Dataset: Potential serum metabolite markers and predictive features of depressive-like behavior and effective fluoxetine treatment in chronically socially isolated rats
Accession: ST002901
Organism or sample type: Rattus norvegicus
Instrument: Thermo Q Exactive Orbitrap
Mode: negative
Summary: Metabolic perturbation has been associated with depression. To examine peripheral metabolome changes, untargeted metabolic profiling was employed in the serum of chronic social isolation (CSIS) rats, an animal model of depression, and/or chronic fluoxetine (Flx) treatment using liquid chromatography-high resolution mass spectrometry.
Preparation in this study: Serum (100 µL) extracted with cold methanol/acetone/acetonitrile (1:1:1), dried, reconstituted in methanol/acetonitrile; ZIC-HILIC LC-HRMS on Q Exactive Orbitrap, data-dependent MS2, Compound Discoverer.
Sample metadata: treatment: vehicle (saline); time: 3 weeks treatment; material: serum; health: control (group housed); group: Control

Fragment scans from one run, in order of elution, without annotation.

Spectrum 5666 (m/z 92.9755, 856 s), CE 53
59.824;64
65.014;100
65.998;63
66.086;59
72.551;70
78.703;58

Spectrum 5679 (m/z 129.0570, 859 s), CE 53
53.806;38
64.502;33
64.748;45
82.327;51
84.944;100
89.386;36
116.686;44
119.693;46

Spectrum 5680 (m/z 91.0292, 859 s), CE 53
51.251;23
51.742;24
54.881;25
61.951;30
63.230;27
64.067;29
66.667;31
78.660;26
91.030;100

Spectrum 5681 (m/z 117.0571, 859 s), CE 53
73.030;28
99.927;100
117.057;29

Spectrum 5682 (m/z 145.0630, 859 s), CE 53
50.737;85
51.877;83
54.972;75
63.451;82
65.609;91
70.218;100
79.895;92
83.051;85

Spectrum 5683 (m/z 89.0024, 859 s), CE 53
71.014;100
72.993;15
87.010;66

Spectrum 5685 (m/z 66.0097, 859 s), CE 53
55.903;6
62.813;6
66.010;100

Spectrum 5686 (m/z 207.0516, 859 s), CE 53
50.788;72
58.456;81
102.629;87
121.873;100
158.183;94
166.857;87
185.351;98

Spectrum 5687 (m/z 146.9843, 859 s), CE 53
61.988;100
87.926;9
89.025;6
102.950;9

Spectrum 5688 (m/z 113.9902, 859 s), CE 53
51.760;93
64.594;88
97.186;97
98.658;100

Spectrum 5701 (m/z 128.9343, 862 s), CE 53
66.142;86
74.428;85
84.944;100
90.842;83

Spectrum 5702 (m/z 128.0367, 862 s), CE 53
72.748;27
91.974;49
92.611;29
95.508;27
120.679;33
122.280;28
128.037;100

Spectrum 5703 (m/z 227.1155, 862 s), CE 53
67.030;44
112.053;100
209.104;17
227.116;44

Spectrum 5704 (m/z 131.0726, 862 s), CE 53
62.891;66
76.945;68
85.066;100
92.909;72

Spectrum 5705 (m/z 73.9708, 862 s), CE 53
53.406;93
71.941;100

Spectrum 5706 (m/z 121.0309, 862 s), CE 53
55.295;13
63.127;14
80.952;14
96.182;14
108.164;17
121.031;100

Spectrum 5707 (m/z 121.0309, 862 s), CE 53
61.988;88
66.035;52
93.098;58
94.031;100

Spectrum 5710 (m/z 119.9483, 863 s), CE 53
52.652;19
53.654;19
53.682;21
61.988;100
73.979;24
74.018;20
79.403;24
87.581;25
89.489;27
96.615;25
117.666;28

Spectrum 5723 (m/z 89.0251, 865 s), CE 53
71.014;3
87.009;3
89.025;100

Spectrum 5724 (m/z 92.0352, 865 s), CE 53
50.236;4
51.419;4
74.865;5
78.538;6
92.035;100

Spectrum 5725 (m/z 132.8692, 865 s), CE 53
59.066;5
62.903;7
67.039;6
91.975;6
132.869;100

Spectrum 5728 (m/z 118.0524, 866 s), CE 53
72.009;48
74.025;100
88.020;31
99.117;31
118.052;36

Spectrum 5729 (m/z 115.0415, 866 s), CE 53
52.616;74
81.998;90
82.869;93
86.124;100
88.812;96
104.012;93

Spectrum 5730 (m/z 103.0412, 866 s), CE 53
60.683;94
79.335;100
80.390;79
82.288;80

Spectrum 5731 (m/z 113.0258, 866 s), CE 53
51.399;5
51.691;6
53.457;5
57.164;5
57.349;5
58.467;6
59.740;6
68.996;100
75.860;6
92.740;6
92.746;7
93.166;6

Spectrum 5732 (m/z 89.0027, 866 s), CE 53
71.014;100
87.009;56

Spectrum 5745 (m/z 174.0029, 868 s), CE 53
61.988;100
87.197;4
99.927;6

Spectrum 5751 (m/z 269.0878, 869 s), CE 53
50.965;59
56.264;68
57.356;57
65.480;72
68.602;73
71.142;69
74.434;66
77.831;73
89.025;100
91.974;93
93.251;68
119.170;77

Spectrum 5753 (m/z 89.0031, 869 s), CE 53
71.014;100
72.993;19
87.009;78

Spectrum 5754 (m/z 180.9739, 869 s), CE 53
55.230;61
67.984;67
84.205;76
94.708;69
95.117;72
119.663;78
147.019;78
172.586;100

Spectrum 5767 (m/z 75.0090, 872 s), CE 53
59.951;6
75.009;100

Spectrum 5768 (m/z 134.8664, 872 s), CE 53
59.014;9
66.982;5
75.009;20
85.038;7
103.889;6
134.867;100

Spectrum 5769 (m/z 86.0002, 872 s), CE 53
52.628;23
66.435;19
76.166;19
86.000;100

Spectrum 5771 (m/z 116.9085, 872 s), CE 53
53.982;21
60.045;21
71.050;35
99.927;100

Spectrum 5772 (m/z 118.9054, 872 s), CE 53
59.341;92
63.507;80
67.671;77
79.184;75
80.776;86
87.077;81
95.925;77
100.704;93
104.972;100

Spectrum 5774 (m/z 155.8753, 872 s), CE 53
51.168;9
52.310;10
54.125;9
57.975;100
59.858;9
65.312;9
74.188;12
155.875;22

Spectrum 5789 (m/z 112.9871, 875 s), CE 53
50.005;4
68.996;100
69.017;6
112.987;6

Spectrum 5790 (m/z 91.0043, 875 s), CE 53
51.425;79
68.293;100

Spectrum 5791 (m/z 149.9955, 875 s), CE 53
106.006;100
109.872;60
111.130;80
119.997;65
149.996;88

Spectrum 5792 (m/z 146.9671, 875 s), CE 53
61.988;100
83.030;4
87.926;6
89.025;8
